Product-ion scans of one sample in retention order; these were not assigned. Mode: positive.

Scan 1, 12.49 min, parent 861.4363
>30% | 856.9817,857.4864,857.9565,858.4545,858.9534
10-30% | 133.0692,144.0594,149.0782,166.0698,177.0922,188.0809,293.1033,513.3326,514.3406,557.3575,558.3562,859.4625,861.4375

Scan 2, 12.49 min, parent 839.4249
>30% | 835.9443,836.4461,836.9470
10-30% | 133.0704,144.0599,149.0791,166.0697,177.0915,249.0806,293.1053,557.3576,834.9739,835.4733,837.4481,839.4236
<10% | 188.0802,513.3319,558.3614

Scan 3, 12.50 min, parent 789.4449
>30% | 789.4469
10-30% | 133.0699,149.0789,177.0917,293.1049,557.3560
<10% | 131.0533,155.0796,175.0757,199.1008,221.1124,247.0676,249.0831,513.3344,514.3384,558.3629,780.9293,781.4335

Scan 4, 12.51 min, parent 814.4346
>30% | 811.4597,811.9602,812.4620
10-30% | 133.0709,149.0791,177.0916,249.0842,293.1059,513.3356,557.3562,814.4354
<10% | 155.0808,221.1135,514.3387,558.3600,802.9415,803.4439

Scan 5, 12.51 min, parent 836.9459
>30% | 833.4692,833.9715,834.4716
10-30% | 133.0702,149.0788,177.0915,293.1052,513.3347,557.3568,834.9722
<10% | 155.0808,199.1012,221.1115,249.0836,514.3397,558.3594,825.4507,836.9478

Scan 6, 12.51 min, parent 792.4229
>30% | 789.4461,789.9495,790.4493
10-30% | 133.0702,149.0793,177.0918,249.0838,557.3544,792.4238
<10% | 155.0799,221.1119,293.1054,513.3335,558.3593,780.9360,781.4332

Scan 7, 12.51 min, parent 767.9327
>30% | 133.0701,767.9338
10-30% | 149.0777,177.0915,221.1114,249.0808,293.1020,513.3294,557.3541,558.3640,758.9180
<10% | 124.0625,144.0586,163.0876,199.1035,233.0761,514.3243,759.4235

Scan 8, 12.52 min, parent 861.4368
>30% | 856.9806,857.9547,858.4536,858.9553
10-30% | 99.0311,133.0686,144.0606,149.0779,166.0712,177.0896,188.0803,513.3394,557.3508,558.3562,794.8961,857.4810,859.4514,861.4331

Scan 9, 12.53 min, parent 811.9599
>30% | 133.0710,177.0921,557.3582,811.9598
10-30% | 149.0792,221.1122,249.0836,293.1050,513.3370,558.3605
<10% | 99.0325,102.0547,155.0806,175.0770,199.1017,514.3395,802.9435,803.4461

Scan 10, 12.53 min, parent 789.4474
>30% | 133.0710,149.0794,177.0922,557.3583,789.4482
10-30% | 155.0805,221.1128,249.0838,293.1059,513.3371,558.3600
<10% | 99.0321,146.0759,175.0770,247.0678,514.3396,780.9316,781.4318

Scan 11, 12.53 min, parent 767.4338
>30% | 767.4362
10-30% | 133.0704,149.0783,177.0915
<10% | 150.0809,155.0800,199.1033,221.1131,249.0834,279.0900,293.1039,513.3361,514.3371,557.3549,558.3618,758.9246,759.4203,759.9240

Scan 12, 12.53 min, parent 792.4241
>30% | 789.4481,789.9496,790.4504
10-30% | 133.0704,149.0788,177.0915,249.0832,293.1057,513.3356,557.3572,792.4249
<10% | 155.0805,221.1121,514.3400,558.3593,780.9337,781.4351,781.9349

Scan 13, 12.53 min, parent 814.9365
>30% | 811.4590,811.9606,812.4616
10-30% | 133.0706,149.0786,177.0921,249.0835,293.1050,513.3357,557.3572,812.9609
<10% | 155.0798,221.1124,514.3376,558.3593,802.9431,803.4475,814.9364

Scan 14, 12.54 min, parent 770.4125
>30% | 767.4371,767.9382,768.4384
10-30% | 133.0706,149.0787,177.0917,557.3572,770.4128
<10% | 221.1123,249.0835,293.1049,513.3350,514.3381,558.3609,758.9231,759.4241

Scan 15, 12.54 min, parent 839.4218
>30% | 835.9413,836.4465,836.9504,839.4285
10-30% | 133.0688,144.0573,149.0782,166.0695,188.0799,293.1023,513.3422,514.3372,557.3593,772.3931,772.8807,834.9672,835.4746,837.4449

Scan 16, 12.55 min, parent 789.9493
>30% | 133.0712,149.0790,177.0919,789.9494
10-30% | 155.0810,221.1128,249.0840,293.1060,513.3358,557.3583,558.3605
<10% | 99.0326,175.0769,199.1021,247.0687,514.3396,780.9323,781.4351

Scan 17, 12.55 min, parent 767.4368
>30% | 767.4381
10-30% | 133.0705,149.0788,177.0919,249.0841,293.1056,513.3369,557.3570
<10% | 155.0808,175.0757,199.1017,221.1121,247.0682,514.3399,558.3597,758.9248,759.4261,759.9292

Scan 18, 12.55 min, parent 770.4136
>30% | 767.4372,767.9392,768.4395
10-30% | 133.0705,149.0791,177.0919,249.0836,293.1048,513.3359,557.3559,770.4146
<10% | 155.0799,221.1122,514.3381,558.3597,758.9218,759.4243

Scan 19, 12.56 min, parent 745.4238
>30% | 745.4260
10-30% | 133.0704,149.0782,177.0913
<10% | 99.0321,155.0801,199.1022,221.1124,249.0842,250.0875,293.1049,513.3345,514.3395,557.3547,558.3572,736.9138,737.4121,737.9066

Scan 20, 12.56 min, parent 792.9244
>30% | 789.4481,789.9498,790.4504
10-30% | 133.0706,149.0790,177.0921,249.0836,293.1060,513.3348,557.3576,790.9509,792.9250
<10% | 155.0804,221.1118,514.3378,558.3611,780.9313,781.4351

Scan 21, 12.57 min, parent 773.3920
>30% | 769.9115,770.4124,770.9155
10-30% | 133.0707,144.0587,149.0784,166.0710,769.4421,771.4167,773.3917
<10% | 163.0951,177.0916,249.0828,293.1042,513.3337,514.3398,557.3532,558.3596

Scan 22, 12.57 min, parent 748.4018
>30% | 745.4245,745.9280,746.4271
10-30% | 133.0704,149.0789,177.0912,748.4015
<10% | 155.0801,221.1117,249.0837,293.1049,513.3352,557.3574,558.3593,736.9092,737.4126,737.9161

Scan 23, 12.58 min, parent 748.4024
>30% | 745.4267,745.9284,746.4288
10-30% | 133.0705,149.0788,177.0915,249.0834,293.1051,513.3354,557.3565,737.4140,748.4028
<10% | 155.0804,221.1121,558.3582,736.9111,737.9152

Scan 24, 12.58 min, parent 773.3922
>30% | 769.9128,770.4138,770.9153,773.3948
10-30% | 144.0592,149.0789,177.0908,249.0822,293.1043,557.3558,769.4387,771.4147
<10% | 133.0708,166.0701,188.0805,513.3332,761.9027,768.9352

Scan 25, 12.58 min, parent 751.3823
>30% | 747.9023,748.4042,748.9039,751.3817
10-30% | 133.0705,149.0780,166.0694,249.0829,293.1054,557.3596,747.4257,749.4062
<10% | 144.0598,177.0903,188.0793,513.3350,514.3414,739.3890

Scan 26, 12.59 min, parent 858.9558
>30% | 855.4726,855.9771,856.4780
10-30% | 133.0693,149.0793,177.0915,221.1114,249.0837,513.3336,557.3559,558.3610,794.3986,856.9781
<10% | 155.0793,293.1039,514.3367,631.7995,794.9066

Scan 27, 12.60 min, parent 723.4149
>30% | 723.4163
10-30% | 133.0707,149.0788,177.0918,249.0842,293.1045,714.9030,715.4047
<10% | 124.0655,131.0552,155.0805,221.1127,294.1077,513.3364,514.3406,557.3573,558.3575,715.9039

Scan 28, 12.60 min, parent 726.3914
>30% | 723.4154,723.9178,724.4172
10-30% | 133.0701,149.0789,177.0912,249.0838,293.1058,726.3917
<10% | 221.1123,513.3350,514.3404,557.3561,714.9022,715.4018

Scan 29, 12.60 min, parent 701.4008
>30% | 264.2386,701.4032
10-30% | 133.0700,149.0780,177.0927,249.0823,293.1060,520.4473,682.4826,683.4837,692.8915
<10% | 102.0556,247.0671,265.2434,513.3334,538.4513,557.3564,693.3874

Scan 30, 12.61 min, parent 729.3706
>30% | 725.8929,726.3926,726.8942,729.3721
10-30% | 133.0708,144.0591,149.0792,166.0688,293.1051,513.3354,557.3522,717.8746,725.4168,727.3987
<10% | 177.0882,558.3566,685.3719,718.3740

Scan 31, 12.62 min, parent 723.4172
>30% | 133.0710,149.0796,723.4177
10-30% | 155.0813,177.0920,249.0848,293.1062,513.3370,557.3588,714.9035,715.4038
<10% | 99.0326,124.0659,221.1123,247.0681,514.3415,558.3617,715.9032

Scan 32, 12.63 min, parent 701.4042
>30% | 149.0794,701.4057
10-30% | 133.0711,177.0918,249.0839,293.1060,557.3586,692.8903,693.3945
<10% | 113.0465,124.0659,131.0549,155.0813,163.0936,221.1116,264.2388,513.3365,693.8919

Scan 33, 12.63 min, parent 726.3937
>30% | 723.4171,723.9191,724.4198
10-30% | 133.0708,149.0793,177.0918,249.0839,293.1055,513.3359,557.3571,715.4035,726.3944
<10% | 99.0324,155.0804,514.3399,558.3607,714.9025,715.9039

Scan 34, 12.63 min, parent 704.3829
>30% | 701.4051,701.9075,702.4084
10-30% | 133.0701,149.0796,177.0921,249.0831,293.1061,513.3354,692.8928,693.3932,704.3821
<10% | 99.0327,155.0814,221.1115,514.3405,557.3580,693.8931

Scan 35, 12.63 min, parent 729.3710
>30% | 725.8918,726.3923,726.8945,729.3733
10-30% | 133.0703,149.0781,166.0694,249.0853,513.3337,725.4232,727.3980
<10% | 144.0603,177.0919,247.0704,293.1057,557.3522,717.3773,717.8854

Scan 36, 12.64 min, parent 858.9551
>30% | 133.0699,855.4762,855.9773,856.4797
10-30% | 149.0778,155.0775,177.0915,199.1009,221.1154,249.0845,293.1054,513.3383,557.3585,856.9828,858.9474
<10% | 124.0652,514.3376,558.3617

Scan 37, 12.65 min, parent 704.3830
>30% | 149.0796,701.4069,701.9086,702.4088
10-30% | 133.0712,177.0922,249.0840,293.1064,513.3367,557.3580,692.8922,693.3942,704.3855
<10% | 155.0807,477.7241,514.3395,558.3605,693.8959

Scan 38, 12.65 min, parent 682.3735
>30% | 149.0787,679.3942,679.8948,680.3954
10-30% | 133.0699,177.0911,249.0836,293.1045,513.3373,557.3583,663.3770,664.3816,670.8785,671.3819,671.8817,682.3678
<10% | 514.3404,551.2651

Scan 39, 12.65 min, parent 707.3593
>30% | 703.8828,704.3847,704.8858,705.3909,707.3610
10-30% | 144.0601,149.0791,150.0831,166.0712,188.0828,249.0838,293.1061,557.3555,695.3716,695.8638,701.3063,703.4100
<10% | 133.0720

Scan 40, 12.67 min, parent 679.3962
>30% | 149.0798,679.3964
10-30% | 133.0708,177.0921,249.0849,293.1060,513.3366,557.3593,670.8830,671.3833
<10% | 99.0329,124.0655,155.0809,221.1113,455.7143,558.3619,663.3817,671.8848

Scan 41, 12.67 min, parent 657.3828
>30% | 648.8682,657.3842
10-30% | 133.0703,149.0780,177.0917,249.0845,293.1060,433.7018,513.3329,649.3707,649.8747
<10% | 124.0654,150.0828,155.0806,294.1083,434.2065,514.3394,557.3524

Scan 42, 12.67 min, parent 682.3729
>30% | 679.3962,679.8970,680.3965
10-30% | 133.0709,149.0793,177.0919,249.0842,293.1063,513.3368,670.8810,671.3831,671.8835,682.3729
<10% | 99.0324,455.7130,514.3408,557.3569,663.3796

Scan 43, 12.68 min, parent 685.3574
>30% | 149.0789,293.1087,513.3354,673.8668,681.8686,682.3725,682.8758,683.3734,685.3544
10-30% | 99.0317,177.0913,221.0909,249.0836,458.1898,458.6879,514.3452,655.2818,674.3595

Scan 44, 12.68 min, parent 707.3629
>30% | 149.0790,703.8831,704.3830,704.8824,707.3624
10-30% | 133.0708,144.0598,166.0700,210.0908,249.0847,250.0895,293.1041,513.3385,695.3755,695.8725,701.3109,705.3847
<10% | 480.2009

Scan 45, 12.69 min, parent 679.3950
>30% | 133.0709,149.0795,679.3956
10-30% | 177.0921,249.0847,293.1062,513.3363,670.8807,671.3808
<10% | 99.0323,124.0653,155.0809,221.1111,455.7128,514.3373,557.3594,663.3785,671.8843

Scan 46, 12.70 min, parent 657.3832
>30% | 657.3840
10-30% | 133.0706,149.0788,177.0914,249.0838,293.1051,513.3354,648.8702,649.3728
<10% | 99.0318,146.0770,155.0806,221.1111,433.7028,434.2037,557.3581,649.8742,650.3708

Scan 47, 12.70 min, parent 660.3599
>30% | 149.0788,648.8690,657.3831,657.8842,658.3838
10-30% | 133.0707,177.0918,249.0838,293.1046,513.3372,649.3708,649.8701,660.3597
<10% | 155.0799,433.7036,434.2042,514.3370,557.3583

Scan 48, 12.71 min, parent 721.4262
>30% | 133.0698,149.0784,249.0825,499.7346,513.3351,557.3596,714.9020,715.4006
10-30% | 99.0323,124.0650,150.0820,165.0714,177.0907,293.1030,317.6696,500.2370,514.3391,715.9059

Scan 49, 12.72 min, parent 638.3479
>30% | 133.0703,149.0786,626.8594,627.3597,635.3713,635.8713,636.3743
10-30% | 99.0327,150.0794,177.0916,249.0837,293.1046,411.6909,513.3347,557.3582,627.8613,638.3522
<10% | 514.3378

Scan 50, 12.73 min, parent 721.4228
>30% | 133.0696,149.0787,293.1048,499.7321,513.3348,557.3561,714.8995,715.4025
10-30% | 99.0328,102.0568,124.0647,155.0802,177.0910,249.0826,500.2393,514.3373,558.3616,715.9036

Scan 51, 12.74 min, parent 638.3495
>30% | 133.0704,149.0783,249.0837,626.8582,627.3600,635.3727,635.8732,636.3721
10-30% | 177.0911,293.1053,411.6911,412.1902,513.3354,514.3386,557.3569,627.8605,638.3501
<10% | 294.1116

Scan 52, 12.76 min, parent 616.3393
>30% | 133.0694,149.0789,177.0892,249.0818,293.1039,513.3353,604.8481,605.8509,613.3608,613.8620,614.3647
10-30% | 146.0499,297.2438,389.6795,471.7123,605.3478,606.3546,616.3409

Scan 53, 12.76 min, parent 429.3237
>30% | 165.0706,429.3256
10-30% | 158.9462,163.0943,166.0772,177.0686,191.0840,297.2449
<10% | 107.0748,121.0901,135.0671,149.0772,150.0832,173.0731,175.0927,204.0928,219.1177,226.9225

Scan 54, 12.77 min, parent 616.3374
>30% | 133.0710,149.0783,177.0899,249.0829,293.1038,389.6811,513.3345,604.8453,605.3478,613.3599,613.8633,614.3609
10-30% | 297.2433,471.7159,472.2212,514.3364,605.8524,616.3369

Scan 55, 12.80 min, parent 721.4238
>30% | 124.0653,133.0708,149.0782,155.0806,177.0919,249.0832,293.1051,513.3347,557.3549,714.9030,715.4040
10-30% | 146.0770,163.0932,175.0730,199.1011,221.1133,247.0681,558.3645

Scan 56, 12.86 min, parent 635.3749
>30% | 133.0704,149.0795,249.0850,293.1090,626.8608,627.3615,635.3739
10-30% | 146.0486,155.0803,177.0945,274.1479,411.6912,513.3371,514.3409,619.4230,627.8646
<10% | 557.3530,629.3422

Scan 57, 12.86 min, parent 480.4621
>30% | 480.4614
10-30% | 256.2348
<10% | 257.2354,477.3345

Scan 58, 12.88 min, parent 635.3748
>30% | 133.0709,149.0788,626.8619,627.3621,627.8635,635.3755
10-30% | 102.0563,124.0657,155.0804,177.0932,249.0851,293.1064,411.6953,493.7293,513.3369,514.3434,601.4171,619.4302

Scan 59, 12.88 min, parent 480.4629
>30% | 480.4628
10-30% | 256.2371
<10% | 228.2047,257.2420,284.2697

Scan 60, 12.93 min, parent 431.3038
>30% | 151.0584,167.0508,431.3037
10-30% | 137.0464,158.9470,165.0347,165.0708,207.0780,226.9265
<10% | 139.0587,161.0397,168.0553,175.0866,179.0506,189.0728,203.0822,221.0919,429.3228

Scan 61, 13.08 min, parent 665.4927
>30% | 665.4927
10-30% | 663.4799
<10% | 200.9436,362.9002,595.4069

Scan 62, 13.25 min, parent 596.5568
>30% | 297.2773
10-30% | 247.2393,265.2523,298.2821
<10% | 109.0990,121.0991,135.1164,163.1453,177.1586,248.2440,266.2504,299.2845

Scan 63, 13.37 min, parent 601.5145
>30% | 601.5143
10-30% | 298.2767
<10% | 135.1104,299.2807,319.2689,599.4719

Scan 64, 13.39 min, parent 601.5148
>30% | 601.5142
<10% | 297.2775,298.2832,299.2753,585.4918

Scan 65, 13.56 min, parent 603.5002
>30% | 601.5186,603.4977
10-30% | 300.2594
<10% | 141.1263,147.1138,187.1438,283.2524,293.2471,294.2523,301.2644,321.2422,322.2417,588.5002

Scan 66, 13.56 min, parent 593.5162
>30% | 297.2785
10-30% | 247.2422,265.2520
<10% | 135.1158,298.2828

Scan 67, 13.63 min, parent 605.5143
>30% | 605.5132
10-30% | 293.2477,323.2527,324.2590,602.5216,603.5092
<10% | 277.2203,279.2266,291.2256,311.2552,585.5027,587.5085,589.5264,590.5245,590.5592

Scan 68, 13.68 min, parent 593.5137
>30% | 297.2779
10-30% | 247.2391,265.2516,298.2821
<10% | 97.0620,109.1009,149.1297,153.1262,263.2383,279.2342,283.2636,293.2454,574.4858

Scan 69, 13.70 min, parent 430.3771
>30% | 165.0904,430.3778
10-30% | 137.0932,164.0816,166.0958,226.9524
<10% | 121.0621,158.9624,163.1110,177.0918,205.1206

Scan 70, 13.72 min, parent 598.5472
>30% | 297.2762
10-30% | 247.2386,265.2499,298.2795
<10% | 121.0995,135.1131,149.1300,153.1243,163.1479,165.1614,177.1602,266.2544,299.2561

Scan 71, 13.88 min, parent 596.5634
>30% | 297.2806
10-30% | 247.2433,265.2554,298.2835
<10% | 153.1260,177.1629

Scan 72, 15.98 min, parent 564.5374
>30% | 264.2698,546.5265
10-30% | 158.9647,226.9501,252.2650,265.2709,282.2812,528.5190,547.5305
<10% | 151.1498,247.2336,283.2770,294.9361,362.9328,430.9254,548.5339

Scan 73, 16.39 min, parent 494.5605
>30% | 494.5609
10-30% | 474.3947
<10% | 165.0865,166.0921,207.1005,208.1033,209.1026,226.9446,242.2818,475.4015

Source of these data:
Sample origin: Homo sapiens
Acquired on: maXis
Study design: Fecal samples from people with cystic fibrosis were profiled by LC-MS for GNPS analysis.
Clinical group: cystic fibrosis
Material: feces
Study: CF Fecal study
Accession: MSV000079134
